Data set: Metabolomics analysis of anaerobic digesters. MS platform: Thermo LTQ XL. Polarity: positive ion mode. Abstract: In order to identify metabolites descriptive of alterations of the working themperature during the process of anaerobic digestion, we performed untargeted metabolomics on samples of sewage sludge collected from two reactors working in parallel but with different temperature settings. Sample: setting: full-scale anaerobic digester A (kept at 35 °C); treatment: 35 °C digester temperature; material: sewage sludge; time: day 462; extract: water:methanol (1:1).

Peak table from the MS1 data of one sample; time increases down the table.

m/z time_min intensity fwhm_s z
158.996 19.51 1.1e5 17 -
164.105 19.51 3.9e4 13 -
139.990 19.51 1.1e4 5 -
81.987 19.52 3.7e4 47 -
178.125 19.52 3.1e4 30 -
77.071 19.52 1.4e4 10 -
165.109 19.54 3.0e5 9 -
105.042 19.54 2.1e4 12 -
164.093 19.54 9.2e3 13 -
117.113 19.55 1.3e4 19 -
358.367 19.55 8.8e3 23 -
164.106 19.57 1.0e5 13 -
286.106 19.57 2.3e4 8 -
80.993 19.57 9.7e3 27 -
98.975 19.60 1.5e4 7 -
256.939 19.60 1.1e4 27 -
274.274 19.60 1.1e4 13 -
241.529 19.60 9.3e3 9 -
172.152 19.60 8.3e3 11 -
268.097 19.61 2.9e4 12 -
325.072 19.61 1.8e4 12 -
207.159 19.61 9.3e3 35 -
166.112 19.62 1.7e4 28 -
112.895 19.62 1.7e4 14 -
184.045 19.62 1.0e4 21 -
166.966 19.62 7.9e3 8 -
140.001 19.64 2.3e5 27 -
164.120 19.64 1.9e4 9 -
523.302 19.64 1.1e4 32 -
138.938 19.64 9.0e3 6 -
164.113 19.65 7.0e4 6 -
326.065 19.65 1.0e4 11 -
146.093 19.67 1.9e4 20 -
81.044 19.67 9.5e3 11 -
164.120 19.68 1.5e4 7 -
302.305 19.68 1.1e4 39 -
306.264 19.70 1.1e4 21 -
278.955 19.70 9.1e3 30 -
65.019 19.70 8.4e3 15 -
165.109 19.71 3.0e5 4 -
131.162 19.71 1.2e4 18 -
164.106 19.73 7.1e4 6 -
288.117 19.73 2.0e4 48 -
98.975 19.73 1.2e4 15 -
138.938 19.73 9.0e3 24 -
325.072 19.74 1.5e4 22 -
141.005 19.74 1.1e4 17 -
64.015 19.76 3.7e5 10 -
274.237 19.76 8.1e3 8 -
104.992 19.79 1.5e4 6 -
158.985 19.79 1.1e4 21 -
406.202 19.79 9.0e3 14 -
194.623 19.79 8.6e3 8 -
158.153 19.79 7.9e3 14 -
204.016 19.80 1.5e4 10 -
104.107 19.80 1.2e4 26 -
66.149 19.80 9.7e3 105 -
114.091 19.82 1.8e4 7 -
77.004 19.82 8.5e3 11 -
165.109 19.83 3.0e5 7 -
391.284 19.85 1.3e4 39 -
261.130 19.85 8.8e3 16 -
80.993 19.85 8.7e3 32 -
130.159 19.86 1.6e5 54 -
286.120 19.86 2.3e4 67 -
164.140 19.86 1.9e4 30 -
124.086 19.86 1.0e4 27 -
164.079 19.88 1.9e4 23 -
151.096 19.88 1.0e4 16 -
166.966 19.88 8.8e3 5 -
114.892 19.88 8.0e3 33 -
166.106 19.89 1.9e5 105 -
199.180 19.89 1.2e4 34 -
309.098 19.89 8.7e3 23 -
364.091 19.91 2.8e4 154 -
118.086 19.91 2.0e4 10 -
74.096 19.92 1.4e5 112 -
164.106 19.94 7.2e4 8 -
268.097 19.95 2.6e4 12 -
358.367 19.95 1.0e4 17 -
82.970 19.95 9.8e3 40 -
146.094 19.97 2.2e4 4 -
326.068 19.97 1.8e4 38 -
180.994 19.97 1.1e4 13 -
153.090 19.97 7.9e3 9 -
325.073 19.98 2.5e4 22 -
398.002 19.98 1.1e4 30 -
391.285 19.98 8.1e3 6 -
140.001 20.00 2.0e5 14 -
286.107 20.00 2.0e4 18 -
96.921 20.00 8.7e3 21 -
306.263 20.00 8.3e3 8 -
83.060 20.00 8.1e3 8 -
180.950 20.01 1.1e4 17 -
98.975 20.01 9.0e3 13 -
330.336 20.01 8.8e3 17 -
200.027 20.03 1.5e4 36 -
64.015 20.04 3.9e5 12 -
507.328 20.04 8.5e3 44 -
165.109 20.06 3.0e5 14 -
326.068 20.06 1.2e4 4 -
267.172 20.06 9.7e3 24 -
207.159 20.07 1.1e4 8 -
274.274 20.09 1.2e4 13 -
105.042 20.10 1.3e4 13 -
114.091 20.12 1.5e4 9 -
98.975 20.12 7.8e3 9 -
81.987 20.13 3.1e4 17 -
268.096 20.13 2.4e4 3 -
163.132 20.13 7.9e3 5 -
165.109 20.15 3.1e5 10 -
286.123 20.15 1.3e4 10 -
164.124 20.15 1.1e4 35 -
182.947 20.15 8.8e3 13 -
158.996 20.16 9.2e4 18 -
183.047 20.18 2.4e4 9 -
204.015 20.19 1.1e4 23 -
302.305 20.21 8.9e3 10 -
83.060 20.22 1.1e4 16 -
217.049 20.22 9.6e3 25 -
114.091 20.24 1.6e4 16 -
193.142 20.24 1.1e4 40 -
61.047 20.24 9.2e3 20 -
268.097 20.25 1.8e4 13 -
112.895 20.25 1.8e4 15 -
286.108 20.25 1.4e4 6 -
256.939 20.25 9.4e3 22 -
164.093 20.25 8.4e3 20 -
225.002 20.27 1.1e4 23 -
140.001 20.28 2.0e5 7 -
326.068 20.28 1.2e4 10 -
165.109 20.30 3.1e5 8 -
155.154 20.30 9.6e3 12 -
164.114 20.31 4.9e4 4 -
146.094 20.31 2.3e4 9 -
286.121 20.31 2.1e4 41 -
158.984 20.33 9.7e3 27 -
81.987 20.34 3.0e4 26 -
289.113 20.34 1.1e4 44 -
218.996 20.36 1.2e4 30 -
358.368 20.36 1.0e4 16 -
278.955 20.36 9.4e3 12 -
200.026 20.36 8.9e3 13 -
77.071 20.37 1.3e4 34 -
309.098 20.37 9.4e3 71 -
502.373 20.39 1.2e4 68 -
164.122 20.39 1.1e4 17 -
268.096 20.45 2.0e4 7 -
325.072 20.45 2.0e4 24 -
261.130 20.45 8.5e3 9 -
449.216 20.45 8.2e3 13 -
609.175 20.45 8.0e3 8 -
165.109 20.46 3.2e5 6 -
164.116 20.46 3.3e4 22 -
59.062 20.46 1.0e4 7 -
286.106 20.48 2.3e4 14 -
164.079 20.48 1.8e4 26 -
178.125 20.49 2.8e4 87 -
60.057 20.49 8.8e3 26 -
164.114 20.51 6.3e4 5 -
98.975 20.51 1.3e4 10 -
200.018 20.51 8.2e3 15 -
326.067 20.52 1.7e4 25 -
104.992 20.52 1.4e4 18 -
180.994 20.52 7.8e3 13 -
523.302 20.54 1.4e4 9 -
77.004 20.54 9.4e3 27 -
288.110 20.55 9.2e4 290 -
507.328 20.55 1.0e4 17 -
166.113 20.58 1.9e4 13 -
286.100 20.58 1.0e4 17 -
240.999 20.60 9.0e3 23 -
164.128 20.60 8.7e3 5 -
114.091 20.63 1.7e4 20 -
268.103 20.66 1.6e4 23 -
609.176 20.66 8.8e3 8 -
286.107 20.67 2.2e4 29 -
286.121 20.69 2.4e4 18 -
166.966 20.70 8.0e3 10 -
88.075 20.72 9.7e4 154 -
199.180 20.72 1.4e4 6 -
158.985 20.72 9.4e3 12 -
83.060 20.72 8.4e3 13 -
286.127 20.72 8.2e3 22 -
112.895 20.73 1.8e4 40 -
164.079 20.75 1.3e4 5 -
104.107 20.75 9.4e3 7 -
398.002 20.78 1.0e4 25 -
207.159 20.78 8.8e3 16 -
166.116 20.79 1.1e4 16 -
158.986 20.81 8.5e3 19 -
164.099 20.82 1.4e4 16 -
98.975 20.82 1.2e4 17 -
243.287 20.82 9.3e3 58 -
288.116 20.84 1.3e4 8 -
256.973 20.84 1.1e4 16 -
165.109 20.85 3.3e5 14 -
140.001 20.85 1.7e5 24 1
114.091 20.85 1.0e4 6 -
130.159 20.87 1.3e5 21 1
